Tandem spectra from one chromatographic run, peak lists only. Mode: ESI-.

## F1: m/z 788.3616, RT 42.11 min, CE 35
[769.4455,100; 770.4120,97; 744.5425,51; 743.4261,31; 582.4664,13; 726.4073,10; 778.6642,9; 757.4171,8; 752.3538,8; 751.4298,8; 758.4380,7; 725.5226,7; 771.4787,6; 699.3796,6]

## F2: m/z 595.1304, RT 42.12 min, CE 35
[397.1487,100; 371.0952,71; 577.2697,23; 327.2123,13; 389.1321,12; 576.4055,11; 223.0497,8; 353.1058,8; 197.1104,7; 265.0756,5; 173.0278,5; 515.2598,4; 191.0221,3; 578.2740,3]

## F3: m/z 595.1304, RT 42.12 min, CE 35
[397.0743,100; 371.0862,78; 577.2321,27; 578.2672,14; 327.1670,13; 389.1089,11; 353.1829,7; 223.0045,7; 197.0461,6; 398.2203,6; 173.0291,5; 372.1508,5; 265.1417,5; 566.5430,4]

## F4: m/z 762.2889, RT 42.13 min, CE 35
[743.3807,100; 744.3830,94; 717.4751,47; 718.4122,32; 731.1933,12; 699.2939,8; 726.4860,8; 700.3975,7; 732.4364,7; 725.4052,6; 739.7782,6; 633.5021,5; 745.1147,5; 632.5185,4]

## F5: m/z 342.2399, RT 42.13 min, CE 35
[129.9980,100; 298.2306,83; 211.1721,62; 115.9091,4; 280.1933,4; 324.2570,3; 282.0685,3; 238.1872,2; 243.1156,2; 225.1660,2; 236.1760,2; 183.1524,2; 197.0264,1; 241.0242,1]

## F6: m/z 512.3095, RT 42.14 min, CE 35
[468.3689,100; 298.2440,16; 337.2961,11; 494.3278,9; 381.3045,4; 411.4328,2; 480.2519,2; 254.2353,1]

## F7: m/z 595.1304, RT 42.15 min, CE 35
[397.0363,100; 371.0676,70; 577.3126,20; 327.1354,17; 389.0995,12; 576.5573,10; 223.0835,9; 172.9108,8; 353.1902,7; 265.1760,7; 197.0422,5; 494.3652,4; 578.3196,4; 291.1874,3]

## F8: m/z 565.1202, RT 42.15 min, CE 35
[371.1343,100; 367.1066,79; 546.4100,17; 327.1840,12; 529.3605,11; 173.0137,9; 389.1795,8; 547.4000,8; 197.0809,7; 520.4267,6; 193.0972,6; 265.0652,4; 385.0710,4; 397.1854,3]

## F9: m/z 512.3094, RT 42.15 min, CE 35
[468.3416,100; 298.1889,14; 337.2910,10; 494.3654,7; 381.2827,3; 480.3155,2; 411.3986,2; 477.2877,1]

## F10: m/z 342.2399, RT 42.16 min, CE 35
[130.0045,100; 298.2281,79; 211.1854,62; 324.1650,3; 280.1090,3; 243.1870,3; 238.1242,2; 115.9829,1; 236.2022,1; 223.0476,1; 225.1265,1; 241.1118,1]

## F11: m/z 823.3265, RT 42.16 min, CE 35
[805.3069,100; 787.2575,19; 699.2656,1; 446.3100,1]

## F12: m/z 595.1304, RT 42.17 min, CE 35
[397.0865,100; 371.0587,70; 577.2516,26; 389.1206,15; 327.1238,12; 223.1730,12; 576.4398,11; 265.1682,6; 172.9958,6; 197.0656,6; 353.0428,5; 578.2425,5; 493.8859,3; 291.1161,3]

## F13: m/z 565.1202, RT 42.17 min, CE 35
[371.1470,100; 367.1230,84; 546.3129,15; 529.1820,13; 172.9037,11; 197.0937,11; 327.1312,10; 547.1938,10; 389.1964,9; 323.1940,7; 341.0776,6; 520.1988,6; 265.1903,6; 193.0838,4]

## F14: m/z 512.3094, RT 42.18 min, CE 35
[468.3445,100; 298.3176,16; 337.2509,12; 494.3730,6; 381.3278,3; 480.2487,2; 477.4100,2; 411.4163,1; 254.3030,1]

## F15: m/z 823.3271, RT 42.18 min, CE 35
[805.4074,100; 804.7693,20; 787.3273,13; 778.5151,3; 700.2939,3; 779.5347,3; 699.1914,2; 707.4962,2; 650.3160,1; 748.5794,1; 717.4127,1; 671.4930,1; 806.3299,1; 367.3668,1]

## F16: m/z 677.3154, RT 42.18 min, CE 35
[659.3815,100; 660.3327,33; 528.3278,2; 396.3005,1]

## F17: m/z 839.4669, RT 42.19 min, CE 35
[627.4072,100; 530.3922,14; 277.1113,13; 733.5195,8; 795.6640,7; 308.2308,5; 433.2829,5; 821.5217,4; 628.4006,4; 389.3720,4; 583.4841,4; 479.4084,3; 486.4021,3; 561.4459,3]

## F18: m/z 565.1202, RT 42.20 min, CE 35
[371.1186,100; 367.0430,66; 546.3568,47; 529.2522,31; 520.3569,16; 547.3520,16; 327.1470,13; 521.3533,13; 389.0675,10; 530.2552,10; 341.1523,9; 534.4837,8; 172.9015,8; 197.1246,6]

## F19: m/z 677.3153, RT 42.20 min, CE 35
[659.4156,100; 660.3342,31; 528.3272,2]

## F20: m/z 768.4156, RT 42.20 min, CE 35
[750.4249,100; 340.2266,22; 732.4457,12; 621.4457,11; 639.4541,7; 584.3691,5; 507.2906,4; 427.3592,3; 723.5082,3; 426.1497,3; 724.5150,2; 409.3022,2; 522.4557,2; 637.3316,2]

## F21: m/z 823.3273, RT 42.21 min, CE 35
[805.4761,100; 787.3635,15; 804.7949,10; 778.7103,3; 716.3016,2; 793.4013,2; 806.5411,2; 719.7186,2; 748.6171,2; 579.4503,2; 700.5657,1; 786.3564,1; 779.6151,1; 637.9786,1]

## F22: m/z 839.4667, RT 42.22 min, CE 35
[627.3757,100; 277.2274,16; 530.3778,12; 795.5272,9; 733.4951,8; 821.5656,7; 628.4038,4; 561.5332,4; 583.3660,4; 479.3893,3; 486.4495,3; 404.3047,3; 579.4793,3; 422.4021,3]

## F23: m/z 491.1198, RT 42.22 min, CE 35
[283.1414,100; 473.3008,68; 447.3560,34; 472.3777,26; 267.1724,22; 445.3214,19; 429.2650,14; 249.1288,9; 262.3177,8; 461.3663,6; 309.1115,6; 197.1880,5; 359.2280,5; 181.0098,4]

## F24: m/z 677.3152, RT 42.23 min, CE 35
[659.3774,100; 660.3386,18; 528.3563,2; 396.2797,1]

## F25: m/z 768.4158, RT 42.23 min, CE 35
[750.3802,100; 340.2130,32; 621.5175,13; 732.4134,10; 639.4394,8; 584.3480,6; 427.3981,5; 706.4348,4; 723.4897,4; 507.4100,4; 409.0145,2; 426.2870,2; 637.4033,2; 724.4717,2]

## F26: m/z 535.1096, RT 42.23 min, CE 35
[341.0807,100; 517.3969,18; 367.1687,14; 504.3441,10; 516.3333,8; 172.9599,8; 359.1011,7; 390.3741,6; 297.1913,6; 167.0005,4; 490.4927,4; 432.3719,3; 389.3525,3; 505.4248,3]

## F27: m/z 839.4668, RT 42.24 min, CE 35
[627.3934,100; 530.4396,16; 277.2037,15; 795.6710,10; 733.5498,9; 821.4771,8; 628.4347,6; 561.5296,4; 389.4152,4; 308.3641,4; 486.3369,4; 583.3873,4; 433.3541,3; 404.4827,3]

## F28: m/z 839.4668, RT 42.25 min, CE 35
[627.3581,100; 628.4925,30; 277.1978,16; 530.3662,13; 795.5488,9; 733.5205,9; 821.4586,5; 308.3079,4; 796.5489,4; 531.3871,4; 433.3040,4; 734.5767,3; 561.4851,3; 822.6155,3]

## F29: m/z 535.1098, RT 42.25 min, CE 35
[341.0778,100; 367.0719,17; 517.4562,15; 516.4436,11; 359.2104,10; 390.2892,9; 297.1805,6; 504.3792,6; 172.9868,6; 389.2690,4; 490.4194,4; 323.1826,3; 505.3295,3; 432.2983,2]

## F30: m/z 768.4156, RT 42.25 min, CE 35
[750.4618,100; 340.2905,32; 732.4643,13; 639.4231,10; 621.5105,8; 584.2686,7; 427.3462,5; 706.5188,4; 637.3434,2; 724.5456,2; 507.2308,2; 593.4431,2; 426.2649,2; 723.5345,2]

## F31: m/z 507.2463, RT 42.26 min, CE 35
[275.1317,100; 489.4208,18; 488.7543,12; 463.3040,7; 445.2882,4; 231.1250,3; 187.1190,1; 276.2028,1; 462.4899,1; 471.2267,1]

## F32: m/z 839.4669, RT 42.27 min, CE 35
[627.3707,100; 628.3845,32; 277.1805,16; 530.4500,12; 733.4955,9; 795.4833,9; 821.5600,5; 308.3440,4; 479.5328,4; 531.3741,4; 583.4418,4; 433.3272,3; 796.5406,3; 822.5736,3]

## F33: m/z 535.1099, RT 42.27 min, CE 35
[341.0712,100; 367.1059,15; 517.3896,13; 359.1382,8; 516.3914,7; 390.3307,7; 172.9794,6; 323.1774,5; 297.0858,4; 504.3646,4; 490.2781,4; 166.9699,3; 391.3406,2; 505.4388,2]

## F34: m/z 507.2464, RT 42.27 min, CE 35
[275.0975,100; 489.3870,22; 463.3995,7; 488.5428,4; 445.2741,4; 231.1344,2; 462.6794,1]

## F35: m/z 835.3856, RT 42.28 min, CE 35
[817.3325,100; 799.4902,7; 456.2483,5; 601.3914,3; 769.4366,3; 474.4545,3; 360.2157,2; 457.2427,2; 787.2870,2; 718.5574,2; 700.6522,2; 825.6815,1; 491.3266,1; 619.6943,1]

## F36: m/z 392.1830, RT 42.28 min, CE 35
[374.1795,100; 357.3077,31; 375.2874,2]

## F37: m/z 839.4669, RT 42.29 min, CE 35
[627.3754,100; 628.4368,37; 277.1336,17; 530.3469,12; 795.4551,9; 733.4756,7; 821.5479,6; 796.5679,5; 308.2712,4; 734.4504,4; 531.3977,4; 822.4942,3; 462.4011,3; 583.3411,3]

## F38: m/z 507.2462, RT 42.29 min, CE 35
[275.1111,100; 489.3653,24; 463.3106,6; 445.2747,5; 488.5587,5; 462.3685,2; 223.0984,2; 231.1650,1; 187.2161,1]

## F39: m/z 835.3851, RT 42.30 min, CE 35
[817.3147,100; 799.4210,6; 360.2490,3; 474.3091,3; 456.3547,2; 769.3744,2; 787.4955,1; 601.3698,1; 584.3008,1]

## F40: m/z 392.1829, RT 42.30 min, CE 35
[374.1938,100; 357.1934,32; 375.2424,2; 277.1591,1]

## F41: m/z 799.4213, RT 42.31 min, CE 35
[781.4873,100; 780.7220,60; 754.6423,20; 768.5978,16; 684.4032,13; 586.5411,10; 755.5612,10; 497.2358,9; 666.5383,9; 769.4796,7; 484.4393,7; 479.0984,7; 399.2665,6; 671.4632,6]

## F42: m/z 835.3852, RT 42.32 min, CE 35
[817.3941,100; 799.3261,9; 360.2301,6; 816.3820,5; 718.3846,3; 457.4794,3; 791.5049,2; 474.3864,2; 769.4465,2; 693.4463,2; 787.6852,2; 790.5717,1; 601.5406,1; 773.4253,1]

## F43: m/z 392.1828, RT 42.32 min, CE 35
[374.1996,100; 357.2704,30; 375.2669,2]

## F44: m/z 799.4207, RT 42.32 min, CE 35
[781.4695,100; 497.3124,4; 755.5329,2; 763.4753,1; 479.3093,1]

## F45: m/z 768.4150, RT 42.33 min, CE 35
[751.5186,100; 750.4699,56; 340.2216,54; 341.2496,21; 733.5584,20; 732.3912,13; 725.5629,9; 584.3077,8; 585.3510,7; 427.3812,7; 707.5125,7; 638.3472,6; 426.4339,5; 622.5173,5]

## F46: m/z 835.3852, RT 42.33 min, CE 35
[817.4090,100; 818.4756,16; 799.5164,5; 456.2977,3; 360.3171,3; 474.3510,2; 491.4197,2; 718.3190,2; 787.4113,2; 800.5701,1; 791.4367,1; 457.3245,1]

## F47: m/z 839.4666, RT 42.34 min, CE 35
[628.4040,100; 627.3842,35; 629.3881,23; 277.1637,13; 531.3854,12; 734.4807,10; 796.5462,10; 797.5090,9; 822.5549,8; 530.3417,8; 278.1752,7; 779.5023,7; 823.4413,6; 434.2732,3]

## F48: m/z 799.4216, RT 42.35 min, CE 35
[781.3887,100; 755.5461,5; 497.3797,3; 769.4471,2; 768.0562,2; 479.3585,2; 449.2362,1; 782.8555,1; 620.3701,1; 751.5805,1]

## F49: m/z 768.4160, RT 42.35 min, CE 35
[750.4375,100; 751.4234,84; 340.2269,80; 341.2867,24; 733.4840,18; 584.3681,16; 732.4339,14; 585.3931,6; 621.4330,5; 725.5508,5; 706.4993,5; 426.2385,5; 707.4001,4; 593.3900,4]

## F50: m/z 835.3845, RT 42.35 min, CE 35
[817.4120,100; 818.3629,19; 799.4471,5; 456.3097,3; 360.2875,2; 474.3400,2; 457.2101,2; 791.4019,1; 718.3874,1; 769.4354,1; 781.3480,1]

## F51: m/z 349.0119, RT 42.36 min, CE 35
[129.9780,100; 217.1504,65; 216.1464,22; 304.3484,12; 260.1758,8; 212.0891,5; 218.1452,5; 130.9694,4; 331.1695,4; 288.2396,4; 219.2432,3; 164.0746,3; 200.8784,3; 330.0119,3]

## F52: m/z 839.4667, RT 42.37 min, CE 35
[628.3936,100; 627.4113,30; 629.4819,21; 277.1671,15; 822.5088,11; 796.4752,11; 779.4135,9; 531.3309,9; 734.5359,9; 823.4449,8; 797.5731,7; 530.3885,7; 278.1320,6; 735.5200,3]

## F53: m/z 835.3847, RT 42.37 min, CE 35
[817.4028,100; 818.4687,25; 799.4587,4; 360.2288,3; 456.3262,2; 787.5442,2; 457.3346,2; 800.4403,2; 474.4119,2; 718.3773,1; 769.4218,1; 619.4662,1; 458.2852,1]

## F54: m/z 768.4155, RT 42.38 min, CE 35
[750.4301,100; 751.5254,86; 340.2494,86; 584.3637,22; 341.2975,17; 733.5245,10; 732.3874,10; 725.6929,7; 638.3022,7; 688.7081,7; 706.5246,6; 585.3245,6; 707.5237,6; 427.3385,5]

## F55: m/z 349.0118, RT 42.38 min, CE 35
[130.0856,100; 217.1161,62; 216.1090,23; 131.0628,12; 218.2002,11; 304.2725,9; 287.3089,5; 212.1880,5; 260.2069,4; 164.0320,4; 201.0512,3; 331.0881,2; 305.2738,2; 219.0508,2]

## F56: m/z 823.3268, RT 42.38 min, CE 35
[805.3826,100; 806.4296,35; 787.3632,9; 788.4695,6; 779.5945,2; 702.5428,1]

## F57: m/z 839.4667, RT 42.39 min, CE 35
[628.3904,100; 627.4064,32; 629.4206,19; 796.5460,13; 277.1480,12; 531.3808,10; 779.3912,8; 797.5722,8; 822.4715,8; 530.3731,8; 823.4132,8; 734.4927,8; 278.1552,6; 308.2215,3]

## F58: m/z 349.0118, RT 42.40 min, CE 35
[130.0531,100; 217.0873,75; 216.1335,27; 304.2680,11; 131.0820,6; 287.0106,6; 212.1900,5; 218.1683,5; 260.0528,4; 201.0967,4; 164.0374,3; 276.2883,3; 261.1220,2; 329.9901,2]

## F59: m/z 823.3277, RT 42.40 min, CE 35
[805.3573,100; 806.3644,57; 787.3655,9; 788.4202,7; 779.5681,2; 780.5464,2; 793.0442,2]

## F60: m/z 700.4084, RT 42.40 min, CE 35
[373.3358,100; 682.5060,42; 355.2706,25; 656.4877,22; 681.6053,15; 456.4084,9; 472.4522,9; 669.4280,6; 325.2612,6; 655.4788,6; 554.3746,6; 569.4736,4; 412.4498,3; 307.2764,3]

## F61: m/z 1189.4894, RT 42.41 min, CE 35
[1171.5703,100; 1170.5010,85; 839.5822,18; 1152.5233,18; 1144.5259,12; 1145.6017,11; 1126.5112,8; 1153.4784,6; 912.5043,4; 1154.3173,4; 913.4174,4; 1172.5769,4; 1127.5142,3; 1060.4738,3]

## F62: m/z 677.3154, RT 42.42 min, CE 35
[659.4820,100; 658.4827,25; 632.5694,19; 646.0837,13; 668.0384,10; 633.5440,8; 528.3746,7; 590.1353,5; 511.3446,5; 562.4219,4; 404.3918,4; 398.3303,4; 546.2515,4; 641.5760,3]

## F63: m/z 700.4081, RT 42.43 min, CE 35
[373.2825,100; 682.5145,59; 656.4654,27; 355.3962,26; 681.6110,21; 655.4066,11; 472.4843,9; 637.2941,6; 325.3066,6; 456.4488,5; 554.3728,5; 569.4988,4; 669.4946,4; 307.2863,4]

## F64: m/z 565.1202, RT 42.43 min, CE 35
[367.0781,100; 371.0952,95; 341.1068,51; 397.0704,28; 547.2493,25; 327.1099,17; 172.9649,13; 535.2891,10; 548.3790,10; 389.1299,9; 197.0811,8; 522.4010,7; 193.0960,7; 371.9952,5]

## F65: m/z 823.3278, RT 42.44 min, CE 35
[805.3651,100; 806.4438,60; 787.3161,8; 788.4380,6; 780.4782,3; 718.2907,2; 794.6362,1; 708.5106,1; 792.9444,1; 710.4552,1]

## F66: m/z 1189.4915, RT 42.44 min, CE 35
[1170.5261,100; 1171.5598,94; 1152.5388,19; 1144.5400,17; 839.6554,16; 1145.6459,14; 1153.5823,14; 1158.5686,7; 838.8751,6; 1159.6646,6; 1157.6722,4; 992.5645,4; 1126.6307,4; 1154.6575,4]

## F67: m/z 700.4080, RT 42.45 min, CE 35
[373.3458,100; 682.3320,70; 656.4597,29; 355.3563,27; 472.4241,13; 456.4122,7; 638.4732,7; 655.8311,6; 374.4250,6; 664.3442,4; 670.3471,4; 690.9587,4; 412.4244,4; 473.4310,3]

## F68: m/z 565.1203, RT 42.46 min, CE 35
[367.0994,100; 371.1017,75; 341.0886,26; 397.1074,22; 368.0921,19; 327.1318,16; 172.9956,13; 547.1906,10; 372.0947,9; 548.3417,8; 389.0481,7; 197.0826,6; 342.2113,5; 193.0649,5]

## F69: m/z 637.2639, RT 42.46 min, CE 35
[619.2870,100; 446.2307,7; 593.4670,5; 256.2222,3; 601.3914,2; 592.4348,2; 620.5136,2; 606.6321,2; 464.2198,1; 437.2208,1; 481.5403,1; 602.4389,1]

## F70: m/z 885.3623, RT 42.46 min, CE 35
[867.3773,100; 866.5981,23; 841.4780,6; 840.5248,5; 849.4595,4; 823.7591,2; 868.4446,2; 763.2447,2; 657.3591,2; 780.4689,2; 822.9179,2; 808.9211,1; 642.4862,1; 854.6004,1]

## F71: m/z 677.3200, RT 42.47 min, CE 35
[659.4201,100; 658.3269,24; 632.4045,17; 633.4819,13; 646.4783,9; 528.3236,7; 668.4980,5; 660.4041,4; 669.2474,3; 481.1161,3; 567.2756,3; 647.8243,3; 422.4418,3; 634.7133,2]

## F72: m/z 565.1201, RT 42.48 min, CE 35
[367.0933,100; 371.0762,76; 368.1519,12; 341.0995,12; 172.9863,10; 397.1108,10; 327.1486,9; 548.3099,9; 372.1226,8; 389.0689,8; 547.1673,8; 197.0586,6; 265.1917,5; 193.0436,4]

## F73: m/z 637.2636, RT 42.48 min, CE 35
[619.3381,100; 593.4139,14; 592.3548,11; 595.4313,6; 601.5134,6; 256.1284,6; 620.5156,5; 506.4050,5; 575.5809,4; 446.1906,4; 320.1222,4; 607.4307,3; 606.7277,3; 414.0884,3]

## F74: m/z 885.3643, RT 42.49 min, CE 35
[867.3612,100; 849.3719,2; 763.4572,2; 666.3132,1; 657.3737,1]

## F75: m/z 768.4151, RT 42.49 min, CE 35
[752.4180,100; 751.4722,51; 340.2220,40; 341.2226,36; 734.5551,15; 585.3488,13; 342.2841,12; 733.5848,10; 726.4644,9; 586.4329,6; 584.3618,6; 708.5926,5; 638.4428,5; 750.5971,5]

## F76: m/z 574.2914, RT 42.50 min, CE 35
[556.3302,100; 555.2361,9; 530.4922,6; 529.3161,5; 440.3890,2; 544.3831,2; 565.0828,1; 485.3280,1; 511.2808,1]

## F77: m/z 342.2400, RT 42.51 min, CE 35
[129.9742,100; 298.2516,65; 211.1834,28; 280.2123,4; 238.1980,2; 324.2755,2; 229.1502,2; 282.1580,2; 223.0997,1; 241.1935,1; 194.0893,1]

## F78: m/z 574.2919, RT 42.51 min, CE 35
[556.3112,100; 555.3121,12; 530.4122,6; 529.3860,6; 544.3466,3; 440.2899,3; 485.2845,2; 486.3459,1; 388.2688,1; 564.6779,1]

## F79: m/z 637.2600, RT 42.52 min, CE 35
[619.2717,100; 446.2297,8; 593.3925,3; 620.3575,3; 362.2905,3; 256.2004,2; 606.6972,2; 601.3137,1; 592.4262,1; 284.2319,1]

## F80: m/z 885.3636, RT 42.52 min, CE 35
[867.3232,100; 849.3598,2; 666.2863,2; 763.3871,1; 868.2670,1; 683.5016,1; 841.5153,1]

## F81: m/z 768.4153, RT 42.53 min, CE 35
[752.3896,100; 751.4030,53; 341.2567,37; 340.2508,34; 734.4799,16; 342.2153,14; 585.3873,10; 726.4330,8; 733.4429,8; 586.4322,6; 708.6591,5; 584.4470,4; 725.5438,3; 638.4940,3]

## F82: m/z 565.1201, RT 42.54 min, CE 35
[367.0554,100; 371.0834,71; 327.1641,15; 389.1498,10; 172.9845,8; 546.3737,8; 265.1430,6; 397.1877,6; 547.1331,6; 193.0011,6; 341.1393,6; 197.0901,5; 323.1383,4; 534.4330,4]

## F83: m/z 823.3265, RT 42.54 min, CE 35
[805.4670,100; 804.7043,34; 787.3588,13; 792.7761,4; 779.3852,3; 452.3873,3; 778.5620,3; 793.5630,3; 549.3946,2; 694.2977,2; 634.3785,2; 446.1794,2; 786.5178,2; 664.5311,1]

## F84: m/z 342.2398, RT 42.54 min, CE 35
[129.9931,100; 298.2244,52; 211.0917,29; 229.2246,4; 280.2357,3; 324.3920,2; 236.0173,1]

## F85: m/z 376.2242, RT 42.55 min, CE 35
[259.1662,100; 115.9862,24; 202.1268,14; 246.0491,5; 346.2522,4; 263.2966,3; 129.0440,2; 332.3289,2; 314.3258,1; 358.2983,1; 357.3393,1]

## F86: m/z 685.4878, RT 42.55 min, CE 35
[342.2905,100; 667.5102,57; 641.4459,36; 666.8374,22; 640.8096,11; 417.1262,5; 623.3533,4; 570.5391,4; 569.6086,4; 676.7578,4; 655.6130,4; 461.3342,3; 649.1686,3; 654.2115,2]

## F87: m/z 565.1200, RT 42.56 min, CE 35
[367.0895,100; 371.0580,65; 327.1591,14; 172.9830,9; 389.1722,7; 547.2862,6; 546.2681,6; 193.0717,6; 197.0698,5; 341.0616,4; 323.2239,4; 265.0838,4; 534.3586,3; 261.2117,3]

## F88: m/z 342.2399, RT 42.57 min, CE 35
[130.0349,100; 298.2414,50; 211.1309,27; 229.2479,3; 238.0283,1; 280.3422,1]

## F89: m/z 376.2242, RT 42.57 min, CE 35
[259.1807,100; 115.9302,25; 202.1887,18; 246.1691,6; 346.2682,3; 263.1736,2; 129.1029,2; 332.3095,2; 358.2697,1; 357.2589,1]

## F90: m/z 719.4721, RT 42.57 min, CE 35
[687.7521,100; 688.5494,74; 701.4753,51; 700.6623,51; 696.7558,50; 376.3040,47; 709.6492,43; 678.7985,35; 342.3052,26; 679.5072,25; 697.3829,18; 675.4727,14; 710.3818,9; 674.4938,9]

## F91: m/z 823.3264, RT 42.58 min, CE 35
[805.3569,100; 804.3546,30; 793.4895,12; 787.4877,11; 792.4334,9; 779.5213,7; 717.0839,7; 772.4752,5; 778.5566,5; 452.2665,4; 734.1967,3; 760.0717,3; 761.2139,3; 459.4524,3]

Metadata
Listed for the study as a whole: food metagenome, blank sample
Acquired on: LTQ-FT (Thermo Fisher Scientific)
This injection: organism: food metagenome; food: Natto
Title: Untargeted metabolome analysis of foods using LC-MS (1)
